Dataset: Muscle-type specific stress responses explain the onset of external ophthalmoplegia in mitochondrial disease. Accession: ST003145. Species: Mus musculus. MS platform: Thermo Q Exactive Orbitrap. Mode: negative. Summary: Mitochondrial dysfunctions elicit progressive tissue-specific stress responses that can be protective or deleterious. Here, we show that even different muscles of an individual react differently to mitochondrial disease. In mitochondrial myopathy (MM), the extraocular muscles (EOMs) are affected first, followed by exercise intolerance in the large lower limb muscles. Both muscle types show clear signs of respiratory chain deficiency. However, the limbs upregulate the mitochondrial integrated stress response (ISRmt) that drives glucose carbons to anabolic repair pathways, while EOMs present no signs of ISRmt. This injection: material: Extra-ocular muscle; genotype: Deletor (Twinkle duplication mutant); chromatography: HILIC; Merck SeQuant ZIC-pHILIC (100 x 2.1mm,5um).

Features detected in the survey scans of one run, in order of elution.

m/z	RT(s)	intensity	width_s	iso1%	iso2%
221.059	462	1.5e5	15	-	-
178.072	463	1.1e6	17	-	-
116.072	463	6.4e5	21	-	-
147.030	463	2.9e5	105	-	-
193.024	463	1.7e5	14	-	-
130.087	464	6.1e6	16	-	-
62.997	464	5.8e6	14	-	-
61.006	466	4.7e6	5	-	-
75.009	466	2.2e6	19	-	-
79.958	466	1.1e6	136	-	-
267.087	466	4.1e5	13	-	-
185.022	467	3.3e5	21	-	-
129.092	467	2.0e5	20	-	-
156.013	467	1.9e5	19	-	-
91.649	467	1.4e5	15	-	-
115.004	469	1.3e6	33	-	-
384.153	469	1.1e6	13	-	-
652.235	469	2.9e5	12	-	-
267.188	469	2.8e5	22	-	-
804.242	469	2.0e5	7	-	-
535.154	473	5.7e6	15	20	-
136.035	473	8.8e5	21	-	-
268.070	473	8.0e5	20	-	-
803.239	474	3.3e5	15	-	-
59.464	474	2.1e5	14	-	-
143.071	474	1.3e5	14	-	-
148.044	475	2.9e6	14	7	-
136.028	475	3.1e5	13	-	-
62.997	476	4.6e6	6	-	-
163.061	476	1.8e6	21	-	-
162.077	476	6.8e5	9	-	-
132.030	476	3.7e5	22	-	-
117.020	476	3.4e5	7	-	-
61.005	477	4.1e6	6	-	-
137.036	480	1.0e6	19	-	-
383.047	480	4.4e5	24	-	-
220.111	480	1.5e5	14	-	-
467.119	481	5.3e5	16	-	-
87.045	482	2.7e5	14	-	-
201.042	482	2.0e5	13	-	-
103.040	485	2.2e5	16	-	-
202.109	485	1.8e5	10	-	-
60.980	487	5.3e6	15	-	-
389.049	487	2.7e5	12	-	-
179.056	487	1.5e5	13	-	-
399.083	488	1.4e6	13	-	-
59.985	488	2.8e5	85	-	-
217.108	488	1.2e5	8	-	-
61.006	489	5.2e6	15	-	-
391.065	489	9.9e5	19	15	-
241.217	489	1.9e5	7	-	-
60.981	490	5.1e6	3	-	-
61.005	491	5.4e6	8	-	-
93.046	491	3.8e5	8	-	-
267.066	491	2.2e5	9	-	-
169.098	491	2.0e5	12	-	-
171.103	492	1.2e5	7	-	-
226.862	494	2.1e5	9	-	-
175.072	494	1.4e5	15	-	-
171.066	498	7.2e5	20	-	-
60.998	499	1.2e6	7	-	-
72.009	499	2.0e5	9	-	-
203.083	501	3.3e6	17	17	-
86.025	501	1.6e5	12	-	-
152.996	503	1.2e6	16	-	-
129.092	503	1.4e5	7	-	-
93.046	504	4.2e5	26	-	-
136.040	505	4.3e5	12	-	-
152.023	505	3.0e5	18	-	-
190.036	505	1.8e5	15	-	-
117.020	505	1.6e5	19	-	-
351.071	506	2.8e5	18	-	-
145.897	506	1.6e5	20	-	-
201.077	508	1.6e5	18	-	-
187.098	509	1.1e6	25	-	-
343.053	510	1.9e5	16	-	-
163.061	511	1.7e6	16	-	-
222.098	511	4.1e5	14	-	-
156.013	511	2.8e5	50	-	-
313.042	511	1.6e5	9	-	-
254.015	511	1.6e5	7	-	-
196.029	516	9.0e5	22	-	-
105.020	516	7.6e5	6	-	-
87.045	516	2.9e5	33	-	-
175.072	518	1.8e5	6	-	-
61.006	519	5.6e6	13	-	-
242.078	522	1.3e6	13	-	-
105.020	522	6.4e5	12	-	-
60.980	523	5.6e6	4	-	-
61.998	523	1.1e6	11	-	-
231.124	523	2.5e5	8	-	-
165.041	523	2.3e5	8	-	-
60.980	525	6.0e6	15	-	-
146.082	525	1.6e5	8	-	-
86.025	527	2.1e5	23	-	-
243.062	529	4.5e5	11	-	-
60.022	529	2.3e5	8	-	-
199.170	529	1.8e5	19	-	-
100.986	529	1.8e5	24	-	-
128.035	530	4.4e5	32	-	-
